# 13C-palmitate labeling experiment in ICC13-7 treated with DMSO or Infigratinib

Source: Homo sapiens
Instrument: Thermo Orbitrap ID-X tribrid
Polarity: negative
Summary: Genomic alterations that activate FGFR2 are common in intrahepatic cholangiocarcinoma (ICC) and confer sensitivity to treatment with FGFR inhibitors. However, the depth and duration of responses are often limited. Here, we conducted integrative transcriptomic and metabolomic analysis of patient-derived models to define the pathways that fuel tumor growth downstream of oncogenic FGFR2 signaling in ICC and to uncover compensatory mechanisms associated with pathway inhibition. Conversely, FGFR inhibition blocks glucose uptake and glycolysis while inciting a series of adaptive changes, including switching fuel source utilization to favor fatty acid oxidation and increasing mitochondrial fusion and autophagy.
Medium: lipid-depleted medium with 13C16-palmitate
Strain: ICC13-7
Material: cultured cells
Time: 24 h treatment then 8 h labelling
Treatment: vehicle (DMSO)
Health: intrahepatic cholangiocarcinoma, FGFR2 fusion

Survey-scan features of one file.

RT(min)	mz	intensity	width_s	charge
5.46	194.906	2.2e5	16	-
5.46	127.076	1.5e5	7	-
5.48	103.040	7.9e5	11	-
5.48	193.054	1.9e5	9	-
5.48	262.579	1.6e5	18	2
5.48	89.025	1.1e5	7	-
5.48	289.119	1.0e5	22	-
5.48	197.028	9.8e4	30	2
5.48	129.019	9.3e4	18	-
5.48	180.034	9.1e4	7	1
5.48	249.055	9.0e4	40	-
5.48	118.927	7.9e4	33	-
5.52	149.044	8.8e4	17	-
5.52	213.078	8.6e4	9	-
5.53	191.028	2.2e5	21	-
5.53	132.058	1.1e5	9	-
5.55	76.970	1.5e6	9	-
5.55	207.069	9.3e5	9	-
5.55	88.040	2.6e5	9	-
5.55	176.043	1.7e5	6	-
5.55	147.066	7.4e4	4	-
5.59	178.051	7.2e5	13	-
5.59	180.034	8.4e4	10	-
5.60	103.040	5.4e5	5	-
5.63	130.051	5.3e5	7	-
5.63	117.929	2.9e5	9	-
5.63	100.004	8.6e4	22	-
5.63	77.970	8.5e4	205	-
5.64	103.040	8.4e5	13	-
5.64	122.976	1.7e5	7	-
5.67	130.051	5.1e5	4	1
5.67	140.986	2.8e5	13	-
5.67	147.066	7.4e4	11	-
5.68	180.058	1.0e6	4	1
5.68	176.047	2.7e5	32	-
5.68	115.004	2.3e5	4	-
5.68	117.056	8.1e4	29	1
5.70	166.018	3.3e5	46	1
5.70	194.906	2.1e5	7	-
5.70	96.977	1.0e5	23	-
5.70	94.981	8.3e4	7	-
5.72	115.004	2.1e5	16	-
5.72	117.929	1.4e5	7	-
5.74	103.040	5.8e5	16	1
5.74	130.051	5.3e5	7	1
5.74	95.980	1.8e5	182	-
5.74	122.976	1.7e5	11	-
5.74	213.078	9.6e4	13	-
5.74	129.019	9.3e4	20	-
5.74	157.051	8.4e4	18	-
5.75	115.040	1.1e6	4	-
5.78	130.051	4.9e5	4	-
5.78	143.057	3.7e5	6	-
5.78	144.030	9.7e4	20	1
5.78	208.073	9.5e4	34	-
5.78	168.025	7.8e4	19	-
5.79	134.895	4.6e5	34	-
5.79	117.929	2.6e5	11	-
5.79	193.054	2.6e5	18	-
5.79	194.906	1.9e5	9	-
5.79	131.071	1.8e5	20	-
5.79	189.034	1.7e5	27	-
5.79	132.012	1.4e5	4	-
5.79	136.892	9.7e4	8	-
5.79	135.945	9.2e4	39	-
5.79	113.036	7.7e4	25	-
5.83	115.040	8.1e5	11	-
5.83	115.004	2.4e5	16	-
5.85	140.986	9.4e5	16	-
5.85	130.051	5.2e5	8	-
5.85	134.061	2.8e5	11	1
5.85	136.068	1.5e5	11	-
5.85	144.030	1.2e5	7	-
5.85	113.036	8.0e4	7	-
5.87	180.058	1.4e6	9	1
5.87	175.043	1.1e6	8	-
5.87	134.895	1.9e5	5	-
5.87	152.002	1.3e5	5	-
5.87	114.936	1.0e5	18	-
5.89	130.051	4.3e5	5	-
5.90	132.012	4.5e5	7	-
5.90	160.062	2.2e5	11	-
5.90	166.018	8.2e4	5	-
5.93	134.895	4.1e5	9	-
5.93	179.054	3.7e5	11	1
5.93	403.120	1.3e5	56	-
5.93	114.936	1.1e5	9	-
5.94	178.051	1.2e6	5	-
5.94	117.929	2.2e5	16	-
5.94	131.071	1.2e5	16	-
5.97	212.075	1.2e6	42	-
5.97	140.986	1.1e6	7	-
5.97	88.040	5.1e5	16	-
5.97	193.054	2.5e5	17	-
5.97	437.214	2.5e5	14	1
5.97	318.029	2.4e5	19	1
5.97	194.906	1.4e5	9	-
5.97	103.040	1.3e5	11	-
5.97	222.077	1.2e5	47	-
5.97	421.130	9.9e4	51	1
5.97	240.085	9.4e4	19	-
5.97	157.123	7.8e4	20	-
5.97	146.082	7.5e4	12	-
5.98	175.043	1.0e6	5	-
5.98	130.051	4.1e5	12	-
5.98	140.987	3.0e5	5	-
5.98	115.040	2.1e5	6	-
5.98	141.924	1.4e5	20	-
6.01	180.058	1.2e6	7	-
6.01	281.099	2.2e5	19	1
6.01	208.069	9.6e4	80	1
6.01	121.030	7.4e4	7	-
6.02	152.002	3.4e5	9	-
6.02	115.040	3.3e5	11	-
6.02	157.077	1.4e5	11	1
6.02	144.030	9.3e4	12	-
6.02	157.051	8.4e4	7	1
6.05	180.058	1.2e6	9	-
6.05	132.012	5.9e5	5	-
6.05	289.102	3.8e5	14	1
6.05	333.091	1.8e5	14	1
6.05	122.976	1.6e5	16	-
6.05	213.078	1.1e5	21	-
6.05	96.977	1.0e5	14	-
6.05	231.044	9.4e4	56	-
6.06	116.928	5.7e5	9	1
6.08	140.986	1.0e6	12	1
6.08	132.012	8.1e5	7	1
6.08	143.057	6.6e5	18	1
6.08	136.892	1.3e5	31	-
6.08	132.058	1.2e5	17	1
6.08	181.051	7.6e4	26	-
6.10	175.043	1.1e6	6	1
6.10	134.895	3.4e5	9	-
6.10	144.067	1.8e5	9	-
6.10	194.906	1.4e5	9	-
6.10	160.062	9.0e4	7	-
6.12	140.986	8.3e5	16	-
6.12	176.043	2.4e5	9	-
6.12	189.034	1.2e5	5	-
6.12	166.018	9.8e4	19	1
6.12	175.045	9.2e4	5	-
6.14	178.051	5.8e5	5	1
6.14	115.040	1.3e5	23	-
6.16	180.058	1.1e6	12	1
6.16	132.012	9.8e5	7	1
6.16	143.057	8.2e5	14	1
6.16	103.040	5.3e5	13	-
6.16	152.002	4.8e5	14	-
6.16	117.929	2.1e5	17	-
6.16	157.051	8.8e4	9	-
6.18	132.013	7.2e5	5	1
6.18	178.051	6.6e5	7	-
6.18	116.929	5.8e5	5	-
6.18	103.040	1.7e5	7	-
6.18	179.054	1.7e5	9	-
6.18	160.062	1.6e5	31	-
6.20	132.012	1.0e6	7	-
6.20	194.049	1.7e5	5	-
6.20	115.040	1.5e5	7	-
6.20	115.004	1.4e5	28	-
6.20	307.112	9.2e4	31	1
6.22	175.043	1.1e6	6	1
6.22	134.895	3.8e5	24	-
6.22	122.976	1.3e5	5	-
6.24	228.127	1.6e5	24	-
6.24	114.936	1.1e5	37	-
6.24	116.930	8.8e4	7	-
6.26	132.012	1.1e6	12	-
6.26	194.049	3.8e5	5	-
6.26	133.051	7.9e4	59	-
6.28	132.012	1.2e6	5	-
6.28	367.143	1.3e5	55	1
6.28	96.977	1.2e5	24	-
6.28	215.090	8.7e4	38	-
6.30	175.043	1.2e6	7	1
6.30	132.012	9.5e5	7	-
6.30	180.058	8.7e5	9	-
6.30	116.929	5.9e5	5	-
6.30	130.051	4.3e5	43	-
6.30	176.043	2.2e5	19	-
6.30	142.036	1.6e5	17	-
6.30	194.906	1.4e5	9	-
6.30	189.034	1.1e5	9	-
6.32	178.051	1.5e6	9	-
6.32	193.054	3.2e5	10	1
6.32	194.049	2.9e5	4	1
6.32	495.167	1.8e5	50	1
6.32	141.924	1.1e5	21	-
6.32	132.058	9.9e4	7	-
6.33	130.051	1.9e5	5	-
6.33	115.004	9.8e4	12	-
6.36	132.012	1.2e6	7	1
6.36	143.057	5.1e5	13	-
6.36	152.002	4.9e5	5	1
6.36	103.040	2.9e5	19	-
6.36	189.034	1.3e5	14	-
6.36	122.976	1.2e5	12	-
6.37	132.013	9.3e5	7	1
6.40	132.012	1.1e6	7	1
6.40	243.081	5.8e5	9	1
6.40	152.002	5.4e5	5	1
6.40	143.057	4.3e5	6	-
6.40	88.040	3.1e5	28	-
6.40	176.047	2.6e5	9	-
6.40	124.991	2.6e5	7	-
6.40	117.929	1.5e5	39	-
6.40	184.020	7.7e4	36	2
6.41	175.043	1.1e6	3	-
6.41	130.051	2.1e5	9	-
6.44	132.012	1.2e6	7	-
6.44	212.075	1.1e6	14	-
6.44	134.895	3.4e5	30	-
6.44	117.056	2.4e5	11	1
6.44	459.146	1.2e5	52	-
6.44	194.906	1.1e5	5	-
6.45	132.013	9.0e5	5	-
6.45	130.051	2.1e5	7	-
6.45	103.040	8.8e4	7	-
6.48	152.002	4.3e5	9	-
6.48	101.061	1.1e5	27	-
6.48	136.020	7.4e4	21	-
6.49	132.012	1.0e6	12	-
6.49	178.051	8.5e5	17	-
6.52	116.929	1.6e6	7	-
6.52	124.991	1.0e6	6	-
6.52	132.012	9.5e5	5	-
6.52	176.043	2.1e5	26	-
6.52	301.056	1.5e5	17	-
6.52	115.004	1.0e5	24	-
6.52	122.976	8.4e4	24	-
6.52	188.056	7.4e4	7	-
6.53	132.013	8.8e5	5	-
6.53	180.058	1.5e5	6	-
6.56	152.002	2.2e5	19	-
6.56	208.073	9.8e4	45	-
6.56	194.906	7.7e4	9	-
6.57	178.051	2.3e5	5	1
6.60	116.929	1.5e6	7	-
6.60	237.091	6.5e5	7	-
6.60	134.047	4.4e5	7	-
6.61	132.013	6.9e5	5	-
6.64	134.047	6.5e5	7	-
6.64	257.070	8.4e4	12	-
6.64	344.102	7.9e4	16	1
6.65	175.043	1.3e6	6	-
6.65	124.991	5.5e5	8	-
6.65	180.058	1.8e5	13	-
6.68	134.047	9.1e5	7	-
6.68	178.051	2.9e5	15	-
6.68	180.041	8.4e4	16	1
6.69	132.012	7.3e5	13	-
6.69	134.047	3.8e5	7	1
6.69	160.062	1.0e5	21	-
6.72	116.929	1.4e6	19	-
6.72	134.047	1.2e6	7	1
6.72	88.040	3.3e5	7	-
6.72	193.054	2.5e5	9	-
6.72	187.042	1.8e5	9	-
6.72	215.104	1.1e5	52	-
6.72	172.991	1.0e5	3	1
6.72	96.977	9.9e4	131	-
6.72	112.015	8.0e4	5	-
6.72	132.058	7.9e4	14	-
6.73	124.991	3.9e5	14	-
6.73	130.051	2.3e5	6	1
6.73	112.052	9.6e4	8	-
6.75	443.187	1.2e6	28	1
6.75	103.040	1.9e5	5	1
6.75	172.991	1.8e5	5	1
6.75	145.073	9.0e4	10	-
6.77	124.991	1.3e5	11	-
6.79	134.047	1.2e6	9	-
6.79	207.070	1.0e6	9	-
6.79	136.040	1.9e5	7	1
6.79	187.042	1.6e5	5	-
6.79	181.051	8.7e4	7	-
6.81	130.051	3.8e5	17	-
6.81	176.047	2.3e5	10	-
6.81	160.062	1.3e5	7	-
6.81	135.029	8.4e4	6	-
6.83	103.040	2.0e5	13	-
6.83	237.087	1.4e5	7	-
6.83	681.285	1.3e5	14	-
6.87	239.087	8.2e5	12	1
6.87	112.052	5.4e5	7	-
6.87	475.190	4.8e5	12	-
6.87	456.202	2.6e5	14	1
6.87	449.163	2.1e5	17	-
6.87	177.040	1.4e5	12	-
6.87	237.088	1.4e5	10	-
6.87	259.073	1.3e5	19	-
6.87	134.895	1.2e5	7	-
6.87	299.092	1.1e5	12	-
6.87	178.051	1.1e5	6	-
6.87	117.929	1.1e5	10	1
6.87	237.095	1.0e5	7	-
6.87	114.936	8.5e4	10	-
6.87	122.976	7.5e4	14	-
6.89	128.035	1.1e6	11	-
6.89	132.012	2.9e5	10	-
6.89	176.043	1.6e5	5	-
6.89	160.062	1.2e5	5	-
6.89	187.042	8.9e4	10	-
6.89	142.917	8.2e4	5	-
6.89	181.051	7.5e4	8	1
6.91	78.919	1.5e6	9	-
6.91	212.075	9.1e5	19	1
6.91	112.052	6.6e5	6	1
6.91	134.047	5.2e5	14	-
6.91	187.042	2.3e5	7	-
6.91	189.058	1.7e5	7	-
6.91	71.014	1.1e5	38	-
6.93	112.052	3.0e5	6	1
6.93	132.012	2.8e5	7	-
6.93	178.844	9.3e4	6	-
6.93	180.842	8.0e4	7	-
6.95	112.052	9.1e5	7	1
6.95	91.040	5.2e5	14	-
6.95	383.154	1.7e5	26	-
6.95	300.027	1.0e5	12	-
6.95	186.046	9.9e4	7	-
6.95	298.030	9.1e4	12	-
6.97	175.043	1.5e6	5	1
6.97	116.929	1.1e6	10	-
6.97	189.058	1.8e5	7	-
6.97	140.919	9.2e4	5	-
6.97	178.051	8.7e4	13	-
6.99	112.052	9.7e5	7	1
6.99	89.025	2.8e5	7	-
6.99	134.895	1.7e5	17	-
6.99	91.059	1.4e5	17	-
6.99	87.045	1.3e5	24	-
6.99	227.090	1.0e5	40	-
6.99	243.081	8.7e4	57	-
7.00	187.042	4.5e5	7	-
7.00	132.012	2.6e5	5	-
7.00	176.047	2.4e5	21	-
7.00	176.043	1.8e5	7	-
7.00	130.051	1.8e5	14	-
7.03	599.251	3.1e5	38	1
7.03	103.040	1.4e5	17	-
7.03	114.936	1.2e5	7	-
7.03	141.924	7.5e4	9	-
7.04	116.929	1.1e6	9	-
7.04	130.051	2.0e5	14	-
7.04	117.929	1.0e5	16	1
7.04	181.051	9.9e4	9	-
7.04	134.895	7.4e4	9	-
7.07	329.133	8.9e5	21	1
7.07	112.052	7.5e5	14	-
7.07	299.122	4.9e5	24	1
7.07	152.002	2.0e5	28	1
7.07	189.058	1.9e5	6	1
7.07	437.214	1.7e5	19	1
7.08	175.043	1.5e6	3	1
7.08	116.928	4.0e5	9	-
7.08	132.012	1.7e5	7	-
7.11	186.046	1.4e5	9	1
7.11	114.936	1.1e5	18	-
7.11	316.121	7.7e4	43	-
7.12	181.051	1.1e5	5	-
7.15	186.046	2.0e5	7	1
7.15	132.012	9.0e4	5	-
7.15	115.004	7.4e4	14	-
7.19	189.058	8.5e4	9	-
7.19	181.051	8.4e4	7	-
7.20	128.035	2.8e5	7	-
7.20	186.046	2.8e5	5	1
7.20	130.051	8.9e4	12	-
7.23	94.982	1.3e5	9	-
7.24	116.929	1.0e6	14	-
7.24	128.035	5.5e5	9	-
7.24	186.046	2.7e5	8	1
7.24	176.043	1.9e5	21	-
7.24	103.040	1.2e5	9	-
7.27	89.025	3.8e5	14	-
7.27	124.991	3.1e5	17	-
7.27	89.025	2.3e5	9	-
7.27	193.054	2.3e5	33	-
7.27	218.106	8.8e4	7	-
7.27	272.054	8.0e4	36	-
7.28	116.928	3.6e5	5	-
7.31	103.015	3.2e5	7	1
7.31	401.165	1.7e5	19	1
7.31	91.030	1.7e5	7	-
7.31	309.113	8.6e4	21	-
7.32	160.062	2.1e5	21	-
7.32	117.929	9.2e4	28	-
7.35	116.929	1.0e6	7	-
7.35	333.091	3.2e5	12	1
7.35	371.154	1.7e5	19	-
7.35	290.105	1.5e5	12	-
7.35	413.165	1.4e5	28	1
7.36	186.046	5.3e5	9	-
7.36	116.929	4.0e5	8	-
7.36	157.077	2.3e5	7	1
7.39	103.015	6.9e5	7	1
7.39	128.035	5.0e5	14	-
7.39	587.251	4.6e5	33	1
